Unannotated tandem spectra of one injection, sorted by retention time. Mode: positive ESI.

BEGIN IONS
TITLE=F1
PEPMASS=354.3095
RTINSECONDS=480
331.3026 999
354.3144 242
349.3072 206
77.0050 132
117.0730 102
95.0153 97
313.3091 90
85.1088 69
314.2881 66
129.0714 62
333.3000 62
95.0012 48
107.0503 47
132.0937 47
113.0763 45
135.0806 43
211.2375 43
350.3160 43
233.1931 42
332.3035 42
END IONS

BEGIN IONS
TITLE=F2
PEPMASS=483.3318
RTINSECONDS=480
483.3272 999
117.0933 118
101.0682 115
481.3408 115
95.0860 95
136.1039 84
407.0810 79
201.1622 70
313.2888 70
381.3040 67
480.5533 65
342.9170 59
481.5194 59
313.2696 56
480.3811 53
448.2123 51
295.0857 45
311.3090 45
END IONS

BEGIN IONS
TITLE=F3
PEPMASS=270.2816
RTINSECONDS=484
270.2798 999
84.0829 131
268.2379 92
228.1459 80
230.1416 75
133.0987 73
257.0653 73
157.0576 53
171.0898 44
141.1681 39
END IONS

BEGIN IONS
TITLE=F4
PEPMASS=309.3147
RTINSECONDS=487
309.3175 999
291.3036 348
99.0450 303
196.1717 250
109.0971 241
177.1630 205
239.1971 205
111.1153 161
218.8690 143
END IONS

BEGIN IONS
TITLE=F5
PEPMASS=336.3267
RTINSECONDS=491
336.3281 999
99.0803 73
86.0593 65
163.1069 56
100.0757 54
172.0541 54
254.2487 41
237.1114 36
209.1306 34
319.2899 32
END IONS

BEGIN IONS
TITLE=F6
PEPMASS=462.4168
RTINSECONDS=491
311.2960 999
312.2965 266
459.3692 49
311.2418 40
END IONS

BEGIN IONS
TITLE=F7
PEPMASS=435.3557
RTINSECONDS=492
98.9834 999
311.2933 148
267.1696 117
435.3586 112
116.9943 85
433.2947 74
103.0450 68
99.0163 53
335.3283 42
393.2002 42
418.3555 42
284.1117 40
END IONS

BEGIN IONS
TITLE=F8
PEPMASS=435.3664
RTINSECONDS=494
98.9837 999
116.9922 177
267.1787 84
393.3399 84
391.1827 71
195.0012 67
214.9652 60
162.9708 58
149.0215 56
180.9801 56
433.2885 54
89.0575 52
95.0452 50
214.0103 50
325.1387 50
418.1670 50
394.2019 47
213.0030 43
END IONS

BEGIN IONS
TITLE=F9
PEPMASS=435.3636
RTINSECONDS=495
98.9831 999
213.0078 78
267.1749 63
121.1002 52
193.1173 49
180.9818 45
196.9961 45
116.9931 42
195.1232 42
END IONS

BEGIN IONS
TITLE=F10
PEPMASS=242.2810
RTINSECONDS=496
242.2828 999
203.0936 100
201.8602 59
223.1771 57
85.1007 51
END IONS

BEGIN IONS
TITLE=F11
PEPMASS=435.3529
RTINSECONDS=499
98.9833 999
433.2980 86
116.9955 76
164.9850 45
205.1125 45
366.0272 44
END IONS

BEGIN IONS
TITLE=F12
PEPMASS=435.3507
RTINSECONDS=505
98.9847 999
433.2990 107
267.1696 91
228.9954 45
186.1395 41
END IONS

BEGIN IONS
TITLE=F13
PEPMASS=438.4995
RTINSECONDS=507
438.5025 999
98.9844 606
419.1797 105
100.9873 94
216.9843 85
418.2603 63
378.2419 57
284.1032 48
405.3452 48
END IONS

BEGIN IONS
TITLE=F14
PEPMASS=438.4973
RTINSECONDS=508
438.5032 999
98.9834 520
423.3476 92
214.2544 74
202.0404 64
315.1787 64
381.7968 56
116.9925 54
283.1725 54
209.2228 51
354.7887 48
436.3788 46
436.4833 46
435.3331 43
END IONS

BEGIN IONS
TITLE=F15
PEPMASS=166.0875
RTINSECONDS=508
124.0875 999
84.0453 96
125.0878 96
123.0927 83
122.0848 72
149.0903 63
110.0523 55
110.0233 50
END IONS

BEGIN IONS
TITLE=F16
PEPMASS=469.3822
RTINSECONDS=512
469.3869 999
466.5348 312
467.5446 196
467.3360 175
301.1304 40
290.1549 33
427.2403 32
308.1745 29
80.9505 28
131.0855 28
284.1806 25
227.1500 24
267.1334 24
453.2976 24
126.0211 22
228.2297 22
434.7018 22
163.9146 22
402.7158 22
109.1022 21
81.0680 19
357.2101 19
463.1194 19
365.2861 18
365.7205 18
211.8412 17
311.2260 17
253.1357 15
END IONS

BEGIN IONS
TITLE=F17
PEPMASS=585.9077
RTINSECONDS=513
227.2013 999
115.1135 317
585.9019 300
87.0417 253
283.2609 171
199.1372 163
228.2036 163
311.2947 159
190.9028 141
559.8560 137
97.0956 129
99.0824 120
426.3845 120
190.1159 116
199.1669 116
228.0420 111
177.1134 103
151.1460 99
413.9888 99
433.8014 99
547.4876 99
537.0414 94
546.4948 90
246.1695 86
END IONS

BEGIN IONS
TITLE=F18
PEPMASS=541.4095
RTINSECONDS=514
541.4041 999
227.1975 222
175.1356 170
142.0275 146
282.2772 137
538.5469 128
301.0502 121
539.5450 112
117.0869 109
538.6317 103
244.1620 97
233.1771 91
285.0127 91
251.9792 88
396.3615 85
183.0973 82
169.0448 79
342.2226 79
178.0648 76
375.2001 76
539.4341 76
215.1440 73
373.3279 73
468.3825 73
539.2851 70
175.1106 67
177.1097 67
299.3034 64
END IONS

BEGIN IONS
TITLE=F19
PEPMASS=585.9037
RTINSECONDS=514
227.2003 999
117.0918 643
117.0556 496
115.1102 490
585.9120 472
301.1977 362
233.1701 325
81.0294 319
566.7499 300
583.3764 264
558.0201 257
89.0415 208
126.9565 202
197.1292 196
583.4142 196
543.2201 190
331.2053 184
145.0974 178
479.3618 178
234.1846 172
250.1050 165
267.9453 159
392.1958 159
582.4643 159
82.0350 153
475.9943 153
480.3472 153
523.8692 153
END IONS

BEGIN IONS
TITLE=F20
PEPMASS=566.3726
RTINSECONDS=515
566.3765 999
227.2009 333
281.2981 121
89.0588 83
563.3843 79
310.3130 76
199.1690 74
95.0882 69
133.0873 57
360.9829 53
311.2985 50
282.2781 45
117.0813 43
235.1640 42
327.2033 39
563.8917 38
523.3616 37
547.5161 37
109.0982 35
81.0295 34
299.3090 34
401.3843 33
309.2831 31
401.2934 31
335.2521 29
373.2166 28
469.2927 28
564.4324 28
END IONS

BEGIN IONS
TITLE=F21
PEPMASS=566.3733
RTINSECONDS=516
566.3730 999
227.2001 157
310.3052 77
299.3105 67
563.8926 61
282.2782 53
89.0580 49
564.3998 46
183.1833 42
297.3090 41
359.3324 39
311.2936 38
551.5502 38
563.4319 32
227.0821 30
563.3195 30
107.0862 27
251.1931 26
298.2703 26
154.0911 24
459.2740 24
514.4017 24
100.0741 23
396.2780 23
219.1577 22
319.2487 22
446.8132 22
END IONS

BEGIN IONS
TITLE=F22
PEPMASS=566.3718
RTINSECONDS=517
566.3740 999
227.2013 179
282.2769 86
109.1035 70
309.2765 58
228.2006 50
285.3039 46
147.1215 45
310.3060 42
199.1693 41
235.1525 41
311.2979 41
300.3065 39
279.1852 38
284.8167 38
175.1317 36
541.3612 36
255.2222 33
428.3119 33
271.2519 32
507.1795 32
206.1397 31
530.3002 30
308.0701 29
309.3171 29
491.2822 29
564.0425 29
174.1167 26
END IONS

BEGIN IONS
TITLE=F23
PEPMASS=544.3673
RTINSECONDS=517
544.3594 999
227.2007 553
215.1479 186
133.0819 161
107.0869 99
158.1071 96
213.9830 96
165.0842 85
221.1611 82
541.3708 82
425.2206 79
84.0466 77
273.1380 77
282.2776 77
541.8847 77
152.0049 74
177.1136 74
487.3242 74
244.1662 68
413.9053 68
542.4383 68
98.9812 66
186.1237 66
525.1250 66
541.4067 63
499.4002 60
200.1726 57
210.1869 57
END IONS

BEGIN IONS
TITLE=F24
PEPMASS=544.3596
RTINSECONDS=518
544.3581 999
133.0839 140
184.1749 131
117.0907 116
227.2009 104
235.2097 101
176.1436 89
466.6960 86
186.1253 83
409.2687 83
175.1286 81
83.0866 78
161.1136 78
95.0855 75
98.9846 75
180.8704 72
225.8876 69
215.1549 66
242.9242 66
528.4419 66
270.7988 63
227.1846 60
458.9847 60
526.4738 60
542.4243 60
228.2042 57
449.3168 57
541.2930 54
END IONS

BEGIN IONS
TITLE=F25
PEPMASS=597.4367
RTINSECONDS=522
597.4327 999
117.0909 24
233.1709 24
186.0636 20
115.1115 18
175.1403 18
310.3096 18
595.4419 17
297.0941 13
590.9095 13
116.0689 13
187.1485 13
215.1492 13
118.0594 12
545.3431 12
551.4979 12
211.0389 12
431.1016 12
215.1256 12
81.0300 11
75.0410 10
174.1598 10
537.3719 10
579.5234 10
301.7147 10
535.3010 10
595.4965 10
400.0497 9
END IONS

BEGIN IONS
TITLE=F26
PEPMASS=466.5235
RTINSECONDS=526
466.5303 999
421.3478 108
98.9836 95
137.1069 83
208.0368 80
214.2507 78
138.1264 68
223.2004 68
450.4546 68
203.0867 63
249.1380 55
386.3738 55
126.0221 53
133.0984 53
135.0272 48
388.2902 48
300.0645 45
407.2012 45
224.0693 43
284.2556 40
323.2777 40
END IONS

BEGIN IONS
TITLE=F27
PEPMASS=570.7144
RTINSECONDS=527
570.7182 999
568.3743 298
117.0898 264
171.0979 219
118.0958 208
312.3220 208
244.2369 202
568.4439 174
95.0789 168
227.1926 168
244.1747 168
568.8950 168
209.1359 163
510.7689 163
157.1065 157
445.3293 157
567.5615 157
552.4139 146
340.0126 140
363.1746 140
382.7340 140
310.3030 129
544.3816 129
564.2384 129
189.1635 123
269.2650 123
456.3763 123
181.2046 118
END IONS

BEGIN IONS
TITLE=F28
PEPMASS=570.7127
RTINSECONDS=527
157.0995 999
556.5567 702
175.1291 687
301.2920 655
117.0890 640
568.4395 624
81.0298 593
235.0556 546
133.0885 468
560.9313 468
256.2980 452
567.5754 437
177.1014 406
186.1209 406
311.3346 390
507.2940 390
190.8961 374
233.1743 374
480.3268 374
568.4073 374
284.2878 359
489.9773 359
126.0283 343
157.1233 343
215.1446 343
274.1696 343
139.0686 328
311.2964 328
END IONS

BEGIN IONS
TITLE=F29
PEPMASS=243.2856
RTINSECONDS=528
85.1005 999
243.2864 934
83.0843 441
227.8545 350
200.0793 311
143.0681 221
END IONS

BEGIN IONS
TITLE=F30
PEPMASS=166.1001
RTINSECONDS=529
166.0978 999
124.0875 840
125.0925 92
142.9722 46
125.0709 43
123.0940 36
125.9638 36
150.0698 35
END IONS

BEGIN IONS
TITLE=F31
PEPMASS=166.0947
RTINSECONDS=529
166.0969 999
124.0869 417
84.0447 119
125.0695 112
148.0813 52
104.8927 42
150.0682 42
107.0562 38
124.9402 38
142.9636 24
END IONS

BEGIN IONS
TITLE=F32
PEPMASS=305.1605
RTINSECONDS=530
303.1400 999
153.0730 883
204.0800 651
212.2398 651
208.9144 488
261.9002 465
228.1395 441
END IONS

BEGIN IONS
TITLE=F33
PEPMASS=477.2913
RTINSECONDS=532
98.9836 999
165.0931 199
421.2259 140
267.1678 111
365.1674 111
85.1065 108
367.0792 108
475.3574 91
116.9944 82
253.0416 82
422.2320 82
277.1117 75
278.1110 72
363.1743 72
475.2733 72
279.2271 69
475.3117 69
201.1194 65
342.7652 65
435.3524 65
475.3860 65
283.2592 62
327.1170 55
405.1974 55
END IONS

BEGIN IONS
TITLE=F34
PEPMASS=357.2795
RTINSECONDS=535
357.2812 999
235.1671 123
355.2365 123
215.1857 112
177.1664 102
261.1869 102
135.1250 100
229.1908 100
163.1513 97
119.0851 95
109.1007 93
161.1298 88
247.1665 83
221.1664 76
275.1918 76
134.1008 71
151.1496 71
229.1581 71
314.3537 71
135.1097 66
177.1245 66
121.1011 62
195.1375 62
213.1624 62
193.1320 59
243.2091 59
127.0611 57
193.1040 57
END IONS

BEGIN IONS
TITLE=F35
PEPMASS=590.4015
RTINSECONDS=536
590.4040 999
587.5517 195
310.3076 143
117.0899 134
186.1222 128
587.4203 113
81.0308 95
586.8837 78
587.4697 71
344.0433 67
364.2612 67
80.9557 65
587.7291 65
546.3665 63
115.0774 61
215.1369 61
588.5689 59
255.1018 58
331.2050 56
340.3219 56
586.7528 56
244.1617 54
214.1592 48
588.8994 48
175.1355 46
254.0450 46
564.3918 46
445.2787 45
END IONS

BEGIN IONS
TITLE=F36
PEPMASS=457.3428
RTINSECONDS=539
457.3461 999
231.1578 77
408.9769 77
190.8997 74
391.2846 74
428.6980 71
233.1641 65
454.4524 65
309.2795 62
314.1495 50
436.4197 47
455.0753 47
END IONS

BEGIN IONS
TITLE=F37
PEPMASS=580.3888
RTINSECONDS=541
580.3868 999
255.2275 166
98.9840 144
282.2821 129
273.1876 120
186.1201 78
227.2035 78
233.1719 74
435.3633 67
577.9089 59
325.2907 57
331.7244 54
529.4826 51
147.0488 50
559.4745 48
578.4153 48
254.2431 47
578.5101 46
189.1131 44
280.2195 44
329.0130 43
281.3055 40
305.2818 39
324.3156 39
184.8910 38
185.1154 38
409.2673 37
146.0884 35
END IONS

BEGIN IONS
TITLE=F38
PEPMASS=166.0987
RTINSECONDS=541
166.0972 999
124.0875 939
83.0560 59
125.0863 49
84.0412 47
148.0815 42
149.0283 39
END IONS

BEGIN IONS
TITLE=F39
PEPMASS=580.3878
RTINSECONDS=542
580.3896 999
282.2807 151
255.2316 76
577.9053 70
227.1996 69
228.2057 52
577.3946 52
193.1440 46
256.2402 45
175.1360 43
81.0681 40
98.9847 40
324.2874 36
397.2735 36
578.4029 36
279.1922 36
284.8134 34
302.2006 34
578.8320 34
109.1033 33
264.2552 33
476.7214 33
327.3018 30
235.2356 28
247.8271 28
273.1899 28
168.0979 28
202.1621 28
END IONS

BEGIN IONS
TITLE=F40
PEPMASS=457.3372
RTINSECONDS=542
457.3397 999
170.1578 101
211.0260 93
151.1079 67
173.1282 67
455.3720 61
455.5318 61
178.0205 53
262.8346 53
155.0182 51
247.1446 51
342.7753 51
185.0011 45
280.0785 43
END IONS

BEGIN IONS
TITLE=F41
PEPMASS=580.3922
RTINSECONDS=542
580.3912 999
578.4830 64
323.3050 61
214.1428 60
282.2748 60
435.3560 59
267.1719 57
324.2906 57
98.9843 55
577.8989 55
255.8650 53
578.3641 48
227.2004 47
297.2574 47
283.2754 46
280.2805 45
325.2888 40
577.4803 39
577.5284 37
145.0877 36
577.3082 35
129.0517 34
284.8238 34
493.2967 34
153.1279 33
156.1132 33
282.1984 33
467.3406 33
END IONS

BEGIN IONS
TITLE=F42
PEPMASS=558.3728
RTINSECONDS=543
558.3771 999
124.0850 573
126.0668 176
125.0878 153
227.2036 115
374.9291 77
123.0896 74
190.9013 72
284.8189 63
255.2337 61
483.2772 61
555.3892 59
204.9960 56
204.8954 54
383.3111 54
556.4250 52
152.0039 50
133.1010 47
151.1413 47
204.1333 47
231.8927 45
265.2141 45
324.9016 45
554.7012 45
556.3712 45
313.8140 43
455.3168 43
555.4489 43
END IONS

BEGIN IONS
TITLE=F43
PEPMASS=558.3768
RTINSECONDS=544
558.3697 999
124.0883 670
255.2321 254
125.0690 241
126.0691 129
359.2458 126
140.0658 118
125.0861 94
227.2001 91
555.4984 88
202.0463 83
371.1402 83
190.9018 80
346.7783 80
367.1693 78
251.0485 75
447.2678 75
542.3378 72
146.0904 70
203.1255 70
109.1006 67
185.8909 67
391.2102 67
555.8227 67
200.1484 64
342.7713 64
555.6578 64
213.9988 62
END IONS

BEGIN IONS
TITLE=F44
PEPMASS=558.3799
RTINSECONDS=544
558.3749 999
124.0878 507
227.2037 115
255.2395 100
556.4275 84
280.2690 80
391.1999 78
503.3221 78
98.9841 76
515.2564 76
126.0644 74
80.9508 70
541.5010 66
369.3563 60
528.9045 58
115.0772 56
194.1141 56
233.1732 56
247.2517 56
87.0437 54
107.9673 54
495.3766 54
101.0722 52
173.1169 52
447.3637 52
119.0835 50
225.0415 50
236.1466 50
END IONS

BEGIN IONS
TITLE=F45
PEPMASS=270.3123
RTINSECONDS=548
270.3162 999
174.0713 64
171.0547 57
230.1400 53
254.2451 51
230.0798 49
85.1000 46
202.1265 46
124.0868 44
168.0337 44
231.1296 42
171.0800 40
END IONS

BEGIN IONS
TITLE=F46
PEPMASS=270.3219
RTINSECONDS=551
230.1487 999
231.1294 799
135.0709 699
207.9407 699
211.0914 674
107.0845 649
243.2597 575
254.1206 549
211.0392 474
212.1022 474
END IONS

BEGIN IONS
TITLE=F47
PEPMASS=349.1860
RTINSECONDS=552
349.1831 999
251.0873 108
193.0691 85
207.0841 85
266.1256 79
307.1586 79
347.2134 75
183.0954 62
347.1538 59
322.0655 52
END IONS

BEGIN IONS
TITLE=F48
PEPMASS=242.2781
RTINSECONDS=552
187.0864 999
173.0690 866
85.1002 666
END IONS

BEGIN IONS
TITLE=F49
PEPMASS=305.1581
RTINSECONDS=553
305.1570 999
194.0954 110
162.9036 104
280.8554 88
91.0586 70
263.1240 70
212.2414 67
252.2049 67
287.1039 52
302.1229 49
END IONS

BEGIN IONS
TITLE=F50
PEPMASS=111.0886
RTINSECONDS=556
111.0916 999
109.0705 48
END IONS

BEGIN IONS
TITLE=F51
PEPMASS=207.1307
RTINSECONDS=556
165.1107 999
148.0883 695
124.0878 441
166.1009 274
83.0573 201
119.0620 157
165.0489 157
124.1251 108
82.0650 103
123.9957 93
149.0700 83
END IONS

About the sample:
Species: Homo sapiens
Acquired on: maXis impact HD
Sample: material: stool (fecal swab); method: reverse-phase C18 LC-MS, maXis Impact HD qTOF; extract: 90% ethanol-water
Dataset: American Gut Phase 1 - Metabolomics
Keywords: human, stool, fecal, metabolome
MassIVE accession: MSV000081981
